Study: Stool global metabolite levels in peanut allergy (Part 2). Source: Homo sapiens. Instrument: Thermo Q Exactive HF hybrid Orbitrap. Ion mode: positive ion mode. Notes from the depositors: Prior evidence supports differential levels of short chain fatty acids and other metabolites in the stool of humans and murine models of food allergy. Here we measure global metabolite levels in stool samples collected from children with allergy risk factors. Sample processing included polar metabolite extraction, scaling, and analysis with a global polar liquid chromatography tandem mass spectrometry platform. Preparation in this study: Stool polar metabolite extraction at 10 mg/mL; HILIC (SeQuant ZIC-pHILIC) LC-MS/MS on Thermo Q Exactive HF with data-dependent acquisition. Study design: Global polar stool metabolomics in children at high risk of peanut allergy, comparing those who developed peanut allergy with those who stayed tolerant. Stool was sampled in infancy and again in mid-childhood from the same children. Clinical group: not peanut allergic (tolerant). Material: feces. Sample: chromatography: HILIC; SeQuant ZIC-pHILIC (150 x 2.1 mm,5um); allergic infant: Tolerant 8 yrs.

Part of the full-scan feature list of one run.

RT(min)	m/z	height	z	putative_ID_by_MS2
0.16	83.0611	2.0e6	1
0.21	100.0763	1.0e6	1
0.21	171.1494	7.2e5	1
0.27	114.0918	1.8e6	1
2.08	144.9823	1.5e6	-
2.32	128.9538	2.3e6	1
2.61	135.1018	8.4e5	1
2.63	212.0953	4.2e6	1
2.83	299.2585	1.3e6	-
2.86	316.2851	2.0e6	1	C18H38NO3+
2.86	314.2694	1.3e6	1
2.89	174.1282	1.3e6	-	2,2,4-Trimethyl-1,2-dihydroquinoline, C12H15N [M+H]+
2.91	295.2273	7.0e6	1	C18H31O3+
2.91	279.2323	3.3e6	1	C18H31O2+
2.91	259.1908	1.1e6	1
2.93	330.2643	4.6e6	1	C18H36NO4+
2.93	297.2429	4.3e6	1	C18H33O3+
2.93	277.2168	8.8e5	1
2.93	393.2867	7.6e5	1
2.93	549.3460	7.0e5	1
2.93	293.2115	6.7e5	1
2.95	332.2799	7.3e5	1
2.98	404.2074	1.5e7	1	C22H30NO6+
2.98	387.1808	3.3e6	1	C22H27O6+
2.98	223.0969	2.9e6	1
2.98	177.0550	1.2e6	-
3.01	232.1701	8.9e5	1
3.01	243.1832	6.9e5	2
3.03	215.1581	1.9e6	-
3.03	223.1695	9.9e5	-
3.06	116.0533	7.6e5	-
3.10	406.2956	1.5e7	1
3.10	300.1597	1.2e7	1	C18H22NO3+
3.10	206.0672	1.7e6	1	C8H16NOS2+
3.10	316.2121	7.1e5	-
3.10	218.0672	7.0e5	-
3.12	199.1807	6.3e6	1	C11H23N2O+
3.12	301.1627	8.6e5	-
3.15	239.1644	7.5e5	1
3.15	221.1538	7.1e5	1
3.15	490.3542	7.1e5	1
3.18	187.1265	3.3e7	1
3.18	229.1371	2.2e7	1	C11H21N2OS+
3.18	225.1963	1.6e7	1
3.21	408.3108	4.8e7	1	C24H42NO4+
3.21	391.2842	3.8e7	1	C24H39O4+
3.21	178.0357	1.9e6	-
3.21	333.2632	1.3e6	1	C18H37O5+
3.21	373.2731	1.2e6	1
3.21	798.5861	1.2e6	1
3.21	194.1178	1.1e6	-	C11H16NO2+
3.21	319.1657	1.0e6	1	C17H23N2O4+
3.21	220.0462	8.0e5	-
3.21	479.3350	8.0e5	1
3.21	422.2421	7.9e5	1
3.25	212.1284	1.8e6	-
3.25	497.3485	1.5e6	1	C28H49O7+
3.25	180.1018	6.9e5	1
3.28	213.1598	7.8e7	1	C11H21N2O2+
3.28	514.3757	9.6e5	1
3.28	355.2631	8.0e5	1
3.31	171.1492	5.1e7	1	C9H19N2O+
3.31	497.3455	1.3e6	1	C28H49O7+
3.31	514.3724	9.8e5	1
3.31	494.2953	8.3e5	1
3.31	520.3317	7.9e5	1
3.31	361.2119	6.9e5	-
3.34	597.3636	5.6e7	1
3.34	399.2282	2.1e6	1
3.34	432.2792	8.4e5	1
3.34	494.2915	7.3e5	1
3.34	303.1706	6.8e5	-
3.34	476.3046	6.6e5	1
3.38	595.3495	1.7e8	1
3.38	410.3266	7.0e6	1	C24H44NO4+
3.38	357.2785	1.4e6	1
3.38	388.2529	1.3e6	1	C16H34O9 [M+NH4]+
3.38	397.2123	1.1e6	1
3.41	307.2015	7.3e7	1	C17H27N2O3+
3.41	593.3352	5.6e6	1
3.41	221.0743	2.6e6	1	C11H13N2OS+
3.41	388.2546	1.7e6	1	C16H34O9 [M+NH4]+
3.44	245.1859	1.0e6	-
3.48	156.1385	3.3e7	1
3.48	305.1862	1.3e7	1
3.48	157.1338	4.7e6	-
3.48	180.1021	3.7e6	1	C10H14NO2+
3.48	344.2280	3.0e6	1	C14H30O8 [M+NH4]+
3.48	159.1131	9.2e5	-
3.48	495.3304	7.9e5	1
3.51	275.1392	1.5e7	1	C15H19N2O3+
3.51	184.0607	1.3e7	1
3.51	300.2020	5.2e6	1
3.51	339.1913	1.3e6	-	C17H27N2O5+
3.54	321.1812	4.5e6	1	C17H25N2O4+
3.54	319.1654	2.0e6	1
3.54	227.1282	1.6e6	1
3.54	443.3016	1.5e6	1
3.54	244.1547	1.4e6	-
3.54	611.3441	1.3e6	1
3.57	256.1758	7.8e6	1
3.57	231.1706	3.0e6	1
3.57	239.1492	2.3e6	1
3.57	323.1970	1.2e6	1
3.57	309.1817	9.5e5	-
3.57	443.2990	8.7e5	1
3.57	609.3265	7.4e5	1
3.57	307.1660	7.0e5	-
3.60	325.1762	5.1e6	1	C16H25N2O5+
3.60	182.0816	1.6e6	-
3.64	187.1444	1.5e6	-	C9H19N2O2+
3.67	211.1332	2.9e6	-	Jasmonic acid, C12H18O3 [M+H]+
3.67	229.1439	2.7e6	1
3.67	158.1179	2.2e6	1	C8H16NO2+
3.67	186.1129	8.8e5	-
3.70	195.1230	8.7e6	1
3.70	185.1288	1.4e6	1
3.70	117.1027	1.3e6	-
3.72	212.1495	4.4e6	1
3.77	134.0603	3.3e6	1
3.82	114.0918	9.4e6	1
3.82	145.0973	4.6e6	-
3.82	143.1181	3.5e6	1
3.82	193.1227	1.9e6	-
3.82	188.1285	8.0e5	-
3.88	235.1081	3.3e6	1
3.92	256.1183	7.7e5	1
3.95	288.1079	5.8e6	1	C12H18NO7+
3.95	212.0953	4.1e6	-
3.95	246.1702	2.0e6	-	C12H24NO4+
3.95	238.0713	9.5e5	-
3.97	271.0814	7.1e6	1	C12H15O7+
3.99	219.0867	1.8e6	1	C9H15O6+
4.01	156.1023	1.1e6	1
4.06	174.1127	4.8e6	-
4.14	151.0967	5.4e6	-
4.14	132.1023	6.8e5	-
4.16	100.0763	1.5e7	-
4.18	168.1232	5.3e6	1
4.24	326.1608	7.1e5	1
4.26	226.1076	8.9e5	-
4.34	217.1550	1.1e6	-
4.34	325.1759	7.4e5	-
4.37	96.0450	9.7e5	-
4.41	156.1134	2.8e6	1	C7H14N3O+
4.41	169.0975	1.3e6	1
4.51	131.0817	1.7e7	1
4.51	88.0763	1.6e6	-
4.53	159.1130	3.3e6	-
4.55	89.0716	5.4e6	1
4.61	190.0501	3.0e6	1
4.61	248.1143	1.4e6	-
4.61	192.0691	9.2e5	-
4.63	144.9824	2.8e6	-
4.63	146.9807	1.0e6	-
4.70	123.0556	4.0e7	1
4.80	235.1192	4.9e6	1
4.80	161.1005	1.0e6	-
4.87	160.0970	2.0e7	-
4.95	162.0586	8.2e5	-
5.00	104.0711	2.2e6	-
5.00	69.0455	2.0e6	-
5.02	200.0920	2.4e6	1
5.02	258.1451	2.1e6	1	C11H20N3O4+
5.02	203.1393	1.6e6	-
5.02	172.0971	1.6e6	-
5.02	213.1488	1.1e6	-
5.02	348.2296	7.6e5	-
5.04	248.1859	2.0e6	1	C12H26NO4+
5.09	180.0658	1.1e6	-	C9H10NO3+
5.09	128.0711	6.7e5	-
5.15	255.1453	8.2e5	-
5.18	263.1603	3.9e6	1	C11H23N2O5+
5.18	273.1810	2.9e6	-
5.18	142.0977	2.0e6	-
5.26	116.0710	1.3e7	-
5.26	199.1080	3.1e6	-
5.26	236.0955	8.4e5	-
5.28	142.0865	3.8e6	-	C7H12NO2+
5.28	202.1804	2.1e6	1
5.28	174.1492	1.5e6	1
5.28	253.1800	1.1e6	1	C15H25O3+
5.28	184.0972	1.0e6	-
5.31	226.1188	1.1e6	-
5.34	186.0763	7.5e6	1
5.34	229.1550	7.7e5	-
5.36	230.1025	5.3e6	1
5.46	196.0970	1.2e6	-	C10H14NO3+
5.46	472.2426	8.9e5	1
5.46	533.2195	8.8e5	-
5.46	233.1497	8.5e5	-
5.52	124.0396	4.7e7	1
5.52	532.2184	4.9e6	1
5.52	148.0971	1.2e6	-	C6H14NO3+
5.57	146.0602	1.5e7	1	C9H8NO+
5.57	158.0813	1.3e7	-
5.59	192.0658	9.1e7	1
5.59	168.0658	4.7e6	1	C8H10NO3+
5.59	240.0868	4.3e6	1	C11H14NO5+
5.59	214.0477	3.3e6	-
